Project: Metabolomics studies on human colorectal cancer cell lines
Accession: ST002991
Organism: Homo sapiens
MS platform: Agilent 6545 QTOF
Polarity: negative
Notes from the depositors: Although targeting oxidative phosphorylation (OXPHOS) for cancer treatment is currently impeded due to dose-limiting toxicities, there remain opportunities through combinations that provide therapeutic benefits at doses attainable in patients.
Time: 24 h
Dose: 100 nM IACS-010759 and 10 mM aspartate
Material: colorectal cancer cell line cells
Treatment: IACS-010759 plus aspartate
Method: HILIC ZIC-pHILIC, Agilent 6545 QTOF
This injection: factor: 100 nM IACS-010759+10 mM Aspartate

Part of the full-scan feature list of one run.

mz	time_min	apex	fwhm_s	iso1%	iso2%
281.111	11.78	8.1e3	25	-	-
331.001	11.80	2.6e3	13	-	-
223.170	11.81	3.7e3	24	-	-
213.030	11.82	5.0e3	23	-	-
388.968	11.82	2.1e3	264	-	-
279.079	11.83	9.9e3	21	-	-
444.996	11.83	3.9e3	16	-	-
191.030	11.83	2.6e3	9	-	-
409.945	11.83	2.5e3	28	-	-
295.002	11.83	2.3e3	7	-	-
301.042	11.83	2.1e3	20	-	-
231.005	11.84	4.5e3	60	-	-
416.111	11.84	3.0e3	28	-	-
304.049	11.84	2.2e3	7	-	-
150.032	11.85	5.6e3	27	-	-
281.132	11.85	4.5e3	24	-	-
488.962	11.85	2.2e3	103	-	-
213.013	11.86	8.7e3	24	-	-
257.077	11.86	4.2e3	20	-	-
212.018	11.86	2.6e3	19	-	-
150.017	11.88	1.0e4	27	-	-
131.105	11.88	8.6e3	24	-	-
189.077	11.89	2.2e3	24	-	-
156.013	11.90	2.6e3	22	-	-
257.097	11.90	2.3e3	24	-	-
255.982	11.90	2.2e3	28	-	-
135.104	11.91	2.7e3	20	-	-
130.040	11.92	7.7e3	24	-	-
130.053	11.92	4.1e3	20	-	-
494.993	11.92	3.0e3	7	-	-
560.899	11.93	6.7e3	18	-	-
176.072	11.93	6.3e3	21	-	-
267.160	11.94	3.2e3	33	-	-
224.023	11.95	2.7e3	34	-	-
435.105	11.97	3.7e3	8	-	-
430.973	11.97	2.6e3	384	-	-
208.045	11.98	2.1e3	11	-	-
61.003	11.99	5.7e3	22	-	-
131.024	11.99	3.8e3	26	-	-
603.986	11.99	2.8e3	5	-	-
189.035	11.99	2.4e3	19	-	-
160.098	11.99	2.2e3	19	-	-
1049.037	12.00	3.2e3	28	-	-
140.071	12.00	2.2e3	17	-	-
190.031	12.02	6.3e3	589	-	-
60.994	12.03	1.1e4	24	-	-
252.034	12.07	2.5e3	5	-	-
130.052	12.08	2.4e3	7	-	-
154.037	12.09	4.6e3	103	-	-
144.975	12.09	2.5e3	30	-	-
295.002	12.09	2.1e3	5	-	-
173.057	12.10	8.6e3	20	-	-
303.002	12.10	4.6e3	24	-	-
208.029	12.10	3.8e3	31	-	-
255.233	12.10	3.0e3	78	-	-
303.022	12.10	2.6e3	26	-	-
336.898	12.11	2.6e3	62	-	-
126.919	12.12	8.5e3	193	-	-
131.009	12.12	7.7e3	25	-	-
418.100	12.12	3.2e3	5	-	-
173.074	12.13	4.3e3	20	-	-
304.000	12.13	3.1e3	28	-	-
544.991	12.13	2.4e3	12	-	-
311.188	12.16	2.4e3	9	-	-
245.004	12.16	2.3e3	25	-	-
120.053	12.17	5.4e3	34	-	-
344.041	12.19	2.2e3	10	-	-
352.098	12.20	6.2e3	20	-	-
560.900	12.21	6.6e3	30	-	-
325.205	12.21	2.2e3	23	-	-
380.999	12.22	2.0e3	18	-	-
133.992	12.24	2.1e3	28	-	-
494.995	12.26	2.8e3	11	-	-
188.075	12.27	4.4e3	18	-	-
169.098	12.27	2.9e3	57	-	-
138.001	12.27	2.6e3	32	-	-
267.088	12.27	2.1e3	20	-	-
189.034	12.29	3.0e3	23	-	-
112.029	12.29	2.1e3	7	-	-
178.072	12.29	2.0e3	21	-	-
285.097	12.33	3.0e3	21	-	-
373.083	12.34	3.2e3	79	-	-
139.015	12.34	2.5e3	44	-	-
170.097	12.34	2.1e3	22	-	-
188.093	12.35	3.0e3	23	-	-
220.937	12.35	2.6e3	22	-	-
126.020	12.36	3.8e3	20	-	-
444.996	12.36	3.5e3	13	-	-
126.034	12.36	2.1e3	19	-	-
147.029	12.37	2.9e3	45	-	-
357.931	12.38	2.1e3	61	-	-
283.163	12.39	4.6e3	24	-	-
304.073	12.39	2.8e3	28	-	-
295.003	12.39	2.1e3	49	-	-
144.030	12.40	6.0e3	16	-	-
304.052	12.40	4.2e3	27	-	-
651.311	12.40	2.8e3	20	46	-
116.084	12.40	2.0e3	14	-	-
144.045	12.42	4.4e3	43	-	-
247.166	12.42	2.6e3	19	-	-
111.015	12.42	2.1e3	26	-	-
192.050	12.43	9.6e3	21	-	-
245.004	12.43	2.6e3	55	-	-
170.080	12.44	3.0e3	27	-	-
394.998	12.45	4.7e3	70	-	-
104.048	12.49	5.5e3	24	-	-
173.082	12.49	3.0e3	24	-	-
117.039	12.49	2.8e3	23	-	-
72.056	12.51	5.2e3	20	-	-
84.057	12.52	8.2e3	24	-	-
331.001	12.52	2.5e3	10	-	-
435.108	12.52	2.1e3	7	-	-
231.022	12.53	5.7e3	23	-	-
112.016	12.54	4.0e3	126	-	-
321.012	12.54	2.4e3	29	-	-
176.002	12.56	2.7e3	21	-	-
191.018	12.56	2.4e3	55	-	-
138.000	12.56	2.3e3	9	-	-
122.982	12.57	2.5e3	78	-	-
320.031	12.59	6.6e3	27	-	-
293.108	12.59	2.5e3	14	-	-
120.053	12.61	5.3e3	19	-	-
168.028	12.61	4.5e3	22	-	-
315.080	12.61	2.3e3	18	-	-
231.042	12.62	2.3e3	10	-	-
326.051	12.62	2.2e3	32	-	-
168.045	12.63	2.2e3	23	-	-
301.121	12.65	3.3e3	12	-	-
397.988	12.65	2.5e3	30	-	-
352.098	12.68	4.1e3	9	-	-
311.189	12.73	2.9e3	43	-	-
124.991	12.74	1.1e4	20	-	-
81.046	12.74	2.9e3	48	-	-
435.105	12.75	3.6e3	5	-	-
381.000	12.75	2.1e3	26	-	-
125.005	12.77	6.0e3	21	-	-
317.078	12.77	2.1e3	13	-	-
188.036	12.79	8.0e3	38	-	-
252.034	12.79	2.7e3	17	-	-
319.077	12.80	9.9e3	18	15	-
189.041	12.80	7.4e3	20	-	-
352.098	12.80	6.2e3	9	-	-
319.098	12.80	4.7e3	20	-	-
603.987	12.81	2.9e3	5	-	-
329.115	12.81	2.1e3	45	-	-
92.996	12.82	2.3e3	14	-	-
188.052	12.83	4.2e3	37	-	-
100.041	12.83	2.7e3	20	-	-
233.020	12.84	6.3e3	60	-	-
418.098	12.86	3.5e3	18	-	-
322.030	12.87	7.9e3	12	-	-
374.138	12.87	2.4e3	9	-	-
293.114	12.88	5.7e3	26	23	-
233.039	12.88	3.5e3	37	-	-
112.029	12.88	2.1e3	38	-	-
560.899	12.89	7.1e3	11	-	-
157.066	12.89	2.2e3	28	-	-
189.083	12.89	2.2e3	5	-	-
150.040	12.90	5.4e3	21	-	-
96.979	12.90	4.4e3	76	-	-
235.972	12.90	3.3e3	103	-	-
149.047	12.92	7.6e3	22	-	-
326.031	12.92	3.5e3	110	-	-
323.010	12.92	3.1e3	22	-	-
155.046	12.92	2.9e3	21	-	-
255.232	12.92	2.1e3	4	-	-
374.115	12.93	5.2e3	20	-	-
435.106	12.93	4.3e3	7	-	-
265.057	12.95	3.1e3	25	-	-
293.133	12.95	2.9e3	17	-	-
198.971	12.96	3.3e3	118	-	-
127.091	12.97	9.5e3	18	-	-
429.154	12.97	4.2e3	20	-	-
313.952	12.97	2.1e3	26	-	-
225.064	12.98	8.7e3	26	-	-
322.030	12.98	6.6e3	8	-	-
444.998	12.98	3.2e3	7	-	-
377.070	12.98	2.7e3	25	-	-
191.017	12.99	2.2e3	24	-	-
329.115	12.99	2.2e3	53	-	-
377.047	13.00	4.6e3	25	-	-
138.019	13.00	2.6e3	97	-	-
544.993	13.00	2.4e3	6	-	-
225.082	13.01	4.0e3	30	-	-
128.080	13.01	2.3e3	22	-	-
293.196	13.02	2.1e3	12	-	-
204.103	13.04	4.4e3	14	-	-
258.941	13.04	3.2e3	41	-	-
150.044	13.04	2.7e3	5	-	-
247.452	13.04	2.3e3	7	-	-
187.097	13.04	2.2e3	16	-	-
120.053	13.07	4.9e3	18	-	-
174.958	13.07	3.1e3	3	-	-
331.025	13.08	2.8e3	24	-	-
189.088	13.08	2.4e3	16	-	-
293.136	13.08	2.0e3	7	-	-
144.060	13.09	2.2e3	29	-	-
108.020	13.10	2.9e3	24	-	-
231.005	13.11	3.6e3	151	-	-
100.934	13.11	3.0e3	93	-	-
